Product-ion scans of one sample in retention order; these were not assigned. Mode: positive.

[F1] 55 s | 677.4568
174.1272	999
175.1295	117
347.2468	193
504.3366	49
505.3392	60
677.4530	76

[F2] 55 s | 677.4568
174.1273	999
175.1294	167
347.2469	218
348.2487	44

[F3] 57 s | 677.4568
174.1271	999
175.1303	169
347.2481	209
348.2513	60
504.3363	87
505.3359	44

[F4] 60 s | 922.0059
95.0085	175
133.0851	316
175.9850	94
227.9247	121
249.9327	73
265.2532	296
320.9385	89
321.9266	108
339.9344	116
359.9461	93
431.9500	58
441.9968	42
454.9286	190
460.0028	46
565.9572	52
566.9500	154
638.3727	184
677.9680	435
678.9788	254
789.9858	999
790.9950	101
792.0002	70
793.9866	71
922.0094	786

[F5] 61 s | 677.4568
174.1271	999
175.1280	73
205.1087	50
220.0714	49
347.2469	213
371.2544	49
372.2484	51
504.3393	136
548.3318	56
574.4641	95
677.4556	56

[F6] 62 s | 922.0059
227.9277	51
238.9524	19
321.9239	33
453.9422	100
479.8140	38
675.9771	80
677.9693	28
691.9497	47
789.9871	57
790.9252	8
847.7194	115
877.6888	20
922.0015	999

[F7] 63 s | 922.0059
65.0195	145
155.0620	115
159.1172	163
229.9195	59
236.9550	15
256.9643	170
341.9280	42
350.9684	124
370.9736	56
371.1487	111
418.0009	98
431.9440	73
433.9390	157
434.9471	59
453.9482	74
454.9344	78
540.9504	31
559.9378	86
563.9579	78
565.9619	66
566.9482	114
627.9760	26
657.9647	130
675.9806	53
677.9734	197
693.7314	57
789.9754	84
790.3869	23
790.9880	88
901.9813	72
922.0071	999

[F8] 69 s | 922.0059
75.0035	103
82.9430	49
153.9821	52
215.9632	54
232.9175	90
250.9171	22
299.9306	73
321.9180	46
339.9377	88
366.1701	152
371.2486	53
454.9307	78
454.9944	35
565.9649	139
566.9438	26
567.2390	25
574.0138	66
668.3492	22
677.9738	340
770.9883	32
789.9866	202
791.0015	42
791.5698	25
808.0024	33
922.0051	999

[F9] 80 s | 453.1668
104.1072	999
119.0842	110
144.1318	130
199.1611	111
245.0889	45
261.1146	60
271.1481	62
303.1180	69
414.2046	100
415.8110	51
453.1646	968

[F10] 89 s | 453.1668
70.0647	999
73.0637	766
73.0890	43
104.1049	655
138.1049	164
193.1448	683
326.2100	437
381.2640	298
389.8151	326
390.2402	508
405.2515	124
408.2003	436
415.8043	306
453.1680	639

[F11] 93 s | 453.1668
89.0587	24
98.9190	31
152.1190	9
172.8631	25
184.0704	23
344.0971	46
354.1609	12
384.9780	44
453.1671	999

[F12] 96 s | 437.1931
68.0485	636
70.0270	999
70.0646	607
80.9736	75
95.0593	461
97.0383	434
111.0883	376
124.9967	459
132.9944	544
141.0282	221
154.0766	150
162.1289	139
181.1011	964
206.0956	925
228.8477	177
299.0396	294
341.2086	214
369.1283	42
397.4364	487

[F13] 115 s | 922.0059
58.0290	70
142.9368	47
173.9900	87
175.9897	74
216.9557	97
221.9475	44
229.9265	49
238.9533	54
249.9277	164
267.9995	55
297.9297	85
303.9995	91
319.9321	43
321.9321	29
413.9352	37
433.9396	48
433.9687	113
449.9529	91
453.9487	234
454.9308	320
495.9254	41
501.9416	113
545.9571	59
565.9578	85
566.3868	39
566.9451	25
655.9726	31
660.1373	35
677.9711	462
789.9900	579
790.8660	42
790.9908	114
791.9904	82
887.8587	31
922.0052	999

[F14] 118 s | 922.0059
143.0120	106
166.0271	55
173.9908	127
229.9192	95
240.0011	105
256.9652	85
257.9377	107
279.9474	29
283.8768	33
299.9253	130
321.9283	214
339.9365	85
341.9352	82
411.9339	71
412.1560	60
432.9480	56
453.9454	240
454.9332	253
456.9449	54
493.9606	104
533.9657	22
563.9569	48
565.9650	177
583.9765	22
637.9601	23
657.9839	25
675.9886	47
677.9728	497
678.9827	147
679.5265	34
789.9854	414
790.9825	23
922.0087	999

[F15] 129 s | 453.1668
112.0396	445
123.1149	741
124.9969	353
155.0662	204
166.1088	129
224.0918	627
224.2218	51
258.8504	196
277.0965	999
279.0844	239
286.0779	396
295.1104	564
298.1266	326
318.7423	171
340.3546	754

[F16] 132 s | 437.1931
69.0329	413
71.0838	555
93.0700	735
105.0707	352
107.0829	286
150.1046	490
185.1305	260
198.1314	77
216.1471	161
218.9196	134
234.8731	51
259.0915	373
303.1215	999
346.3421	192
358.1750	434
406.2066	278
430.2274	206
437.1899	845

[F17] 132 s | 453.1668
141.1144	237
193.1252	45
210.0801	140
313.2730	999
314.2728	320
333.7545	211
364.8311	148
393.8282	211
412.1562	129
453.1638	331

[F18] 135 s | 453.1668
131.1293	999
239.2279	154
272.9641	272
282.2867	63
283.1753	557
300.1281	208
303.1231	230
313.2697	139
322.0985	200
333.1178	270
334.1525	51
357.2041	397
360.8034	126
385.7964	298
390.7540	55
393.2377	114
397.1547	121
411.2100	234
424.3934	149
436.2655	345
437.4101	352
453.1643	250

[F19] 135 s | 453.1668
57.0691	999
69.0680	671
72.0883	337
118.9095	401
140.0394	356
181.0338	245
382.7480	573

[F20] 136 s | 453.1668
184.0711	521
313.2701	999
329.1971	151
351.2375	219
353.1610	100
358.1811	406
362.8591	225
368.7195	407
373.1189	178
387.1950	525
393.2398	440
447.1051	648
448.7685	547
453.1627	806

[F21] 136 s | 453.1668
55.0546	999
58.0663	779
95.0573	228
96.0649	509
180.9427	641
197.1040	609
242.1313	547
259.1196	461
273.9552	928

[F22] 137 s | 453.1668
80.9518	469
141.1104	375
202.0977	120
313.2678	735
325.1426	944
341.0538	316
364.8519	226
381.8267	370
386.8091	190
389.0043	152
410.7254	298
424.1526	223
446.2766	999
453.1713	545

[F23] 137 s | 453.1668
58.9600	999
109.0765	291
124.9974	306
183.9743	421
212.1405	658
309.7828	398
314.1342	342
331.1516	666
343.1630	78
353.9048	117

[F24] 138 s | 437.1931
70.0640	23
123.1188	17
157.0622	40
174.1265	113
177.1144	87
220.1247	20
229.1608	19
237.0879	64
239.1413	44
245.0784	63
256.9583	26
270.0443	13
287.1297	12
288.0229	32
295.1705	19
357.0882	26
374.9770	35
398.1662	106
407.1126	19
420.8221	50
422.8485	25
437.1928	999

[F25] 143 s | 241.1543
56.9655	999
56.9935	48
59.0721	838
70.0640	141
93.0407	192
154.0637	361
159.0902	152

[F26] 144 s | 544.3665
85.0271	125
85.1000	279
103.0400	113
133.0842	166
177.1475	56
214.1583	999
335.0618	79
404.1734	63
432.2307	145
472.7620	150
481.7276	98
516.7836	161
544.3678	111

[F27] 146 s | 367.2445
113.9631	178
136.1196	63
177.9950	76
248.1067	20
257.1490	35
289.2122	74
309.1656	101
309.9054	70
322.1858	36
324.1412	99
327.2087	43
367.2436	999

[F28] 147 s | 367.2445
59.0487	50
152.0033	46
160.9011	10
226.0594	57
233.0330	22
264.8901	74
266.2047	62
280.1653	34
293.2162	79
293.2384	11
323.2298	29
324.0602	29
351.1514	50
353.1675	25
354.1746	15
367.2438	999

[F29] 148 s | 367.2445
106.0637	73
114.0734	134
121.0653	96
133.0867	16
155.0593	62
196.0896	92
201.0869	42
203.1124	7
209.1712	18
254.8534	16
294.9730	32
305.1902	82
323.3113	55
343.2537	38
351.2957	15
353.1349	15
367.2454	999

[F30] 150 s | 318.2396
129.0535	199
202.9292	295
211.8890	164
251.9360	71
261.1295	154
269.0670	368
318.2387	999

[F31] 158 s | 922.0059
70.0635	111
111.9748	83
117.0902	42
153.9861	162
155.9814	116
195.9622	62
227.9258	91
228.9084	35
229.9198	135
236.9537	49
247.9294	26
250.9110	90
250.9275	42
257.9120	74
308.1102	32
321.9301	64
330.9649	28
332.9846	29
339.9429	40
362.9303	55
411.9376	83
543.9556	123
544.9666	26
545.9550	165
565.9626	109
566.9654	97
583.9683	55
656.9903	80
659.9651	44
666.0158	31
677.9741	436
678.9775	137
789.9845	584
791.0048	184
791.9864	59
922.0072	999

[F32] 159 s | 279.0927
86.0961	51
109.0747	56
125.0256	25
143.0842	135
170.9250	70
185.0961	25
201.0476	360
202.0491	64
212.8261	53
214.1032	23
225.0555	52
236.1627	33
239.0769	104
262.8418	67
279.0920	999

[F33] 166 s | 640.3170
104.1064	184
445.2682	267
504.3422	999
505.3455	545
506.3499	102

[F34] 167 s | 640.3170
86.0957	46
104.1060	192
445.2709	153
504.3426	999
505.3455	311
506.3451	76

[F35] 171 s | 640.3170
104.1058	211
445.2690	199
504.3426	999
505.3450	323
506.3482	99

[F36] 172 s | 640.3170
57.0685	47
104.1053	288
105.1107	44
445.2699	188
504.3425	999
505.3453	329

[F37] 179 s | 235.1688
50.0156	405
57.0692	999
64.0037	175
70.0665	382
70.9423	156
77.0366	372
117.0686	137
174.8693	406

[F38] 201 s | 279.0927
77.0402	216
84.0797	138
88.0745	161
91.0537	46
95.0054	82
122.9990	43
154.0779	206
173.0518	65
201.0465	999
202.0455	121
279.0902	48

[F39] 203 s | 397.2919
89.0600	69
119.0837	329
133.0874	81
156.0419	285
162.0113	134
267.0400	238
278.1911	48
350.8710	112
379.3156	76
397.2926	999

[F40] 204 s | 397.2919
57.0729	71
73.0653	167
133.0875	18
168.0590	232
175.1097	134
188.1021	58
205.1032	142
211.0824	27
223.0940	19
285.0144	51
296.8859	76
299.1593	97
332.9594	90
353.1955	77
365.2054	51
379.3089	82
397.2891	999

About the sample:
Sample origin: Tunicata
MS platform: 6545 Q-TOF LC/MS
Preparation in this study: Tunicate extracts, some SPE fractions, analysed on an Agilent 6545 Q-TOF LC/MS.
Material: tunicate
Method: Agilent 6545 Q-TOF LC/MS
Dataset: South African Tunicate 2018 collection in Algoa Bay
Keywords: tunicate, Didemnum, lissoclinum, Proteobacteria, Natural Product, South African
